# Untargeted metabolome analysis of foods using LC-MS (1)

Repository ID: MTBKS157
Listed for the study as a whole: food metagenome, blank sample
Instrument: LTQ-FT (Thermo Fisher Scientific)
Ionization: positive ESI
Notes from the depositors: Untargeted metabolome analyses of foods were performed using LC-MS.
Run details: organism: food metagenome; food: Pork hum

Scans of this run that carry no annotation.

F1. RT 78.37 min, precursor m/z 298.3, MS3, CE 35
280.2:100 252.2:3 220.4:2 262.0:2 164.0:1

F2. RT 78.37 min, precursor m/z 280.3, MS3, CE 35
244.4:100 262.3:84 182.1:63 210.2:52 191.0:32 134.0:27 148.0:26 195.9:20 192.0:9 234.0:8 100.0:7

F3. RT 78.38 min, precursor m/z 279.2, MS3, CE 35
261.3:100 243.1:33 163.1:17 149.0:16 221.2:15 209.2:15 123.1:11 169.1:8 251.3:8 133.1:7 201.3:7 135.1:6 159.1:6 203.3:5 233.1:5 237.3:5 181.0:5 187.1:5

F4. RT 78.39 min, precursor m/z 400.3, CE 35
341.3:100 239.1:27 221.3:3 165.0:1 281.5:1 123.1:1 151.1:1

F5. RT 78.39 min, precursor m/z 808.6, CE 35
790.5:100 650.5:52 690.4:36 772.6:27 749.7:5 710.9:4 754.4:4 423.4:3 213.4:3 548.1:2 741.1:2 380.2:2 367.7:1

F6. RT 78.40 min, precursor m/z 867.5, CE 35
711.4:100 831.2:67 421.4:59 850.4:45 552.5:34 807.7:28 651.3:20 648.8:19 848.5:16 849.5:15 607.3:13 795.2:13 493.3:8 769.8:6 670.5:4

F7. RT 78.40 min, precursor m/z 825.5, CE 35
581.4:100 423.5:67 627.7:25 469.3:24 669.1:22 645.0:17 599.3:17 702.5:15 694.2:15 797.8:14 300.9:11 509.3:11 766.6:10 806.8:10 293.5:8 709.6:7 798.9:7 404.8:6

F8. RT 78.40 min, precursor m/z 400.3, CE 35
342.2:100 239.1:25 341.2:21 240.1:20 383.3:6 145.2:3 147.0:3 307.4:3 334.3:2 201.0:2 257.3:2 311.1:2 144.1:1 222.0:1 253.2:1 124.3:1 319.2:1 123.1:1

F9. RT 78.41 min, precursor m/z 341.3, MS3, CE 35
239.1:100 257.5:3 151.1:3 137.0:2 143.0:1

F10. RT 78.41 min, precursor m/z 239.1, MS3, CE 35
125.1:100 232.4:92 108.8:26

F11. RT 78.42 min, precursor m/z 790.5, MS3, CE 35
772.7:100 650.5:31 478.3:10 695.9:9 754.4:8 690.7:8 352.2:2

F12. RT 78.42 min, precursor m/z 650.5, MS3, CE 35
184.0:100

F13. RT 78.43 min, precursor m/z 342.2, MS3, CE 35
240.1:100 215.6:52 125.9:34 239.3:31 222.6:14 152.1:7 221.9:6

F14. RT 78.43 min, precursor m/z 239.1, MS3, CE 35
125.1:100 120.0:28

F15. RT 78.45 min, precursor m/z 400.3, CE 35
341.3:100 239.1:25 144.1:3 257.2:2

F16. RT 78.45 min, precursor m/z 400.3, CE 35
342.2:100 341.2:60 239.1:33 240.2:22 221.3:3 257.2:3 222.3:2 342.9:2 383.3:1 355.1:1 151.1:1

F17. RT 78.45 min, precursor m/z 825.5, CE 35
581.3:100 423.4:44 645.3:26 468.8:16 627.6:14 598.7:12 662.5:10 405.4:10 469.5:8 683.5:7 581.9:6 230.9:6 451.3:5 599.4:5 365.3:4 441.4:3 643.8:3 487.1:2

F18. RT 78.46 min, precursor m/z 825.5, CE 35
581.4:100 582.4:80 423.3:68 424.6:25 600.6:25 646.1:22 365.5:20 645.1:17 599.3:15 728.0:13 452.5:12 766.5:12 628.6:12 451.5:11 808.5:10 405.4:9 807.2:8 469.3:8

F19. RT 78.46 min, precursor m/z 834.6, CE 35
816.6:100 817.6:85 716.5:83 676.5:64 798.5:63 799.5:47 717.6:32 677.7:26 781.4:22 780.4:17 675.8:5 737.6:4 437.5:4 715.8:3 812.9:3 665.6:3 776.4:3 615.9:2

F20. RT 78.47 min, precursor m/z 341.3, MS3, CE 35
239.2:100 257.1:4 323.5:4 157.0:4 322.2:4 322.9:3 123.0:2 151.0:2 125.0:2 137.1:2

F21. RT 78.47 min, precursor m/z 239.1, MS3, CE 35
221.1:100 136.9:34 95.1:9

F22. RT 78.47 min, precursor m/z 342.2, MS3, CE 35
240.1:100 239.1:26 221.0:5 323.0:4 238.4:3 123.0:3 257.3:3 125.9:2 123.8:1

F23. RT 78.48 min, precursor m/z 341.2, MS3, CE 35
239.0:100 323.3:17 238.0:7

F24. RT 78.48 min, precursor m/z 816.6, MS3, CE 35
798.7:100 676.4:16

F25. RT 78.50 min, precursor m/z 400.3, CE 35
341.3:100 239.1:27 257.3:2

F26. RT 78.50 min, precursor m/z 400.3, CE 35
342.4:100 341.4:38 240.1:23 239.0:17 258.4:3 257.4:2 138.0:2 383.4:1

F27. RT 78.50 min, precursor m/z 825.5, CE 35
581.3:100 405.3:57 423.4:57 469.1:37 645.2:23 255.4:14 245.2:13 551.6:11 644.5:8 599.6:8 451.1:8 627.3:6

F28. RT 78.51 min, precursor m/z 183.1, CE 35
164.9:100 146.9:49 129.0:11 111.0:1

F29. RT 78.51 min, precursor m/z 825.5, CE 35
581.3:100 423.5:61 582.3:53 424.5:33 405.3:29 469.0:25 628.4:25 470.1:20 645.1:18 627.0:10 748.2:9 599.4:8 365.4:8 600.6:7 452.3:7 697.4:6 422.8:6 406.3:5

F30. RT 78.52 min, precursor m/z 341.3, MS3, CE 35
239.2:100 220.9:9 151.3:5 322.5:3 124.9:3 137.2:2 97.0:1

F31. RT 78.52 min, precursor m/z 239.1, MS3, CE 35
207.1:100

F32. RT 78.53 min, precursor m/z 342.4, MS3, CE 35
240.2:100 239.1:29 222.3:3 327.2:2

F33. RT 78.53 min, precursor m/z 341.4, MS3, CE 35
239.1:100 238.0:8

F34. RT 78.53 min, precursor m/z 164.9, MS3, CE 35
147.0:100 128.9:26 110.9:3 109.0:2 100.7:1

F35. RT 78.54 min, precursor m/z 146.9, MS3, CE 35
68.9:100 111.0:17 76.8:13 102.8:11 129.0:6 145.1:5 82.7:3

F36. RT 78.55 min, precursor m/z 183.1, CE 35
165.0:100 146.8:54 129.0:11 110.9:1

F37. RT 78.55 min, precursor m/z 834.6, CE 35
816.6:100 716.4:67 798.5:65 676.4:50 780.6:13 522.4:2 773.6:2 778.6:1 669.5:1 573.6:1 453.1:1

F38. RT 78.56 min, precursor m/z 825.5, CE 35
581.4:100 582.4:68 423.3:60 424.3:52 469.7:31 627.3:21 599.4:13 808.3:12 405.3:12 628.4:11 609.3:8 588.5:8 646.1:8 650.0:7 798.6:7 452.5:6 406.4:6 730.3:5

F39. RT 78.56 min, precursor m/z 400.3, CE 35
342.3:100 343.3:88 240.1:24 239.0:22 241.2:19 341.3:13 283.4:3 222.0:2 220.9:2 144.0:2 258.4:1 145.1:1 123.9:1 209.2:1 139.2:1 323.7:1 335.3:1

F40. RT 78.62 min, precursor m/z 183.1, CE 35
164.9:100 147.0:50 128.9:10 110.9:2

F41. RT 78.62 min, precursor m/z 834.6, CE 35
816.6:100 716.5:61 798.6:51 676.6:46 780.6:14 693.5:6 257.9:5 662.4:3 475.4:2 746.3:2 406.7:1 600.7:1 761.1:1

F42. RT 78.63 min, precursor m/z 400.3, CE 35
342.3:100 343.3:99 240.1:26 239.1:12 241.1:11 341.3:10 144.0:3 123.0:2 221.9:2 353.2:2 136.8:2 361.2:2 283.6:2 359.2:2 357.4:2 374.6:1 277.1:1 273.9:1

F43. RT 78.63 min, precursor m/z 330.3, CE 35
295.0:100 173.1:48 277.3:45 313.4:27 287.0:13 311.9:11 154.9:9 299.3:8 252.5:8 224.9:6 226.0:6 280.8:5 295.6:4 188.0:4 281.4:3 289.1:2

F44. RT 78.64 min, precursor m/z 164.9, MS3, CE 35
146.9:100 128.9:44 98.9:2 69.1:2

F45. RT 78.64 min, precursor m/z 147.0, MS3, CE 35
68.9:100 129.1:57 110.9:27 93.1:11 84.9:8 54.9:8 103.1:3 100.9:2 81.0:2

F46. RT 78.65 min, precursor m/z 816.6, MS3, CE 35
798.6:100 780.4:21 524.5:15 522.3:9 569.3:6 696.3:4

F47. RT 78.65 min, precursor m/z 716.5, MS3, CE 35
265.4:100 432.2:65 619.9:27

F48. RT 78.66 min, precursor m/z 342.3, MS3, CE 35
240.2:100 222.0:9

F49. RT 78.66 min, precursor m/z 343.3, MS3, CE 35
241.0:100 239.1:55 98.6:18 223.1:13 259.3:7 141.2:3

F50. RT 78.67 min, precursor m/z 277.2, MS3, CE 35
259.2:100 221.0:46 231.3:38 135.1:26 241.3:26 175.1:25 149.1:23 161.2:23 207.1:22 165.1:21 163.1:16 121.1:14 159.2:12 146.9:12 195.1:11 117.1:11 145.2:11 203.2:10

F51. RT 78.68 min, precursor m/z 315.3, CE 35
297.2:100 279.3:23 183.1:3 185.0:3 201.0:1

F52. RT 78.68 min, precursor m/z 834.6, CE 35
816.6:100 798.6:69 716.5:57 676.4:55 780.6:27 693.5:3 804.6:2 570.5:2 632.5:2 650.4:2 651.5:1 796.6:1 677.3:1 552.2:1 723.0:1 685.1:1 486.8:1

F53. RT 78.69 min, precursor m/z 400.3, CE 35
343.3:100 342.3:87 240.1:29 239.1:18 341.2:17 241.0:12 258.4:4 384.5:4 257.2:3 124.1:2 125.0:2 139.0:2 267.2:2 324.8:2 145.0:2 283.4:2 123.3:2 277.5:2

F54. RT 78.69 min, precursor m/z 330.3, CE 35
303.7:100 254.0:73 315.5:47 312.5:36 204.8:33 286.2:33 252.9:30 168.9:30 300.4:13 284.3:10 224.5:10

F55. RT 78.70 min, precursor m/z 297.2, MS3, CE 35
279.2:100 261.4:10 171.1:2

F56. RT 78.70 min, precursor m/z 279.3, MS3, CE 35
261.2:100 243.2:46 165.1:34 173.2:28 219.1:27 161.2:17 163.0:16 181.2:14 151.1:14 209.1:14 147.0:14 123.0:11 177.2:10 195.3:9 179.0:7 166.8:7 159.2:6 169.1:5

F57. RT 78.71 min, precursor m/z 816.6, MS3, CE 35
798.7:100 716.5:54 628.4:48 676.6:24 780.7:22 402.4:13

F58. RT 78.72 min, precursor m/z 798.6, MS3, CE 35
294.2:100 363.0:98 256.3:92

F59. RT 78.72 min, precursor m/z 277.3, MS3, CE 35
259.2:100 241.2:73 217.4:34 149.2:34 161.1:30 165.2:27 231.2:25 193.2:20 104.9:20 233.2:18 151.1:18 135.1:17 107.2:16 213.3:15 185.2:12 173.1:12 167.1:12 179.0:11

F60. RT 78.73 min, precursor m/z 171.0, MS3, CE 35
124.9:100 96.9:28

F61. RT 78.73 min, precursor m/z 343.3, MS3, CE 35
241.1:100 239.9:66 115.8:19 269.3:16 239.0:9

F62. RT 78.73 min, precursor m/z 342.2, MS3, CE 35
240.3:100 239.6:33 221.3:17 137.9:12 256.8:10 129.6:8 121.3:4 258.3:3

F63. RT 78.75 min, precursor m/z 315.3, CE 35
297.3:100 279.2:20 183.0:3 185.1:1 201.1:1

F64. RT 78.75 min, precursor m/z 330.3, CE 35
295.3:100 277.3:49 312.2:28 316.3:22 155.2:15 298.5:11 244.6:9 173.0:9 275.2:9 254.3:8 313.6:7 258.4:6 322.6:5 252.8:4 213.0:4 159.7:4 211.1:4 216.0:4

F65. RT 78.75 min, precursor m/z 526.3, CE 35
385.3:100 508.4:4 507.7:1 181.2:1

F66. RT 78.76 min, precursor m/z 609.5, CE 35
591.4:100 279.1:71 469.8:70 509.3:69 452.4:65 207.3:59 243.2:35 448.2:19 269.3:18

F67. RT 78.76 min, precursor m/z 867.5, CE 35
830.7:100 633.3:99 717.1:94 849.2:88 475.4:82 389.6:76 607.9:75 660.6:56 848.4:47 509.6:40 283.0:28 639.5:27 355.1:22 744.4:19 816.7:14 529.8:14

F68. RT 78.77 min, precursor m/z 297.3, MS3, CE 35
279.2:100 261.3:7 243.1:1

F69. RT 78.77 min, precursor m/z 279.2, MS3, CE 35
261.2:100 243.4:28 195.1:19 149.1:17 147.1:12 165.2:11 134.9:11 193.3:10 123.0:10 172.9:10 219.0:9 180.9:7 174.7:6 177.0:6 163.0:6 223.1:6 182.9:5 124.8:5

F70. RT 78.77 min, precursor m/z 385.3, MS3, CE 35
119.1:100 167.0:76 311.4:71 159.3:66 181.1:62 147.0:55 161.2:50 223.3:43 305.3:41 195.2:39 185.0:37 183.1:36 187.3:35 199.1:33 131.1:33 211.3:31 225.2:31 173.2:27

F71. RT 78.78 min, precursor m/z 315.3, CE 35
297.2:100 279.2:20 183.0:4 185.1:2

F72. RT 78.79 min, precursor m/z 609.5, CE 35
591.4:100 509.2:72 277.4:40 414.4:23 295.3:18 261.1:18 542.0:15 313.2:14 293.1:11 452.7:10 592.5:9 590.6:8 573.1:8 401.4:8 236.9:7 437.2:6 259.3:6 420.1:6

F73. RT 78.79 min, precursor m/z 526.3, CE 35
385.4:100 508.2:7 492.5:2 311.2:1 354.5:1

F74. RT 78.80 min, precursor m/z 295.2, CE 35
279.2:100 261.2:5 171.0:5 243.3:1 179.1:1
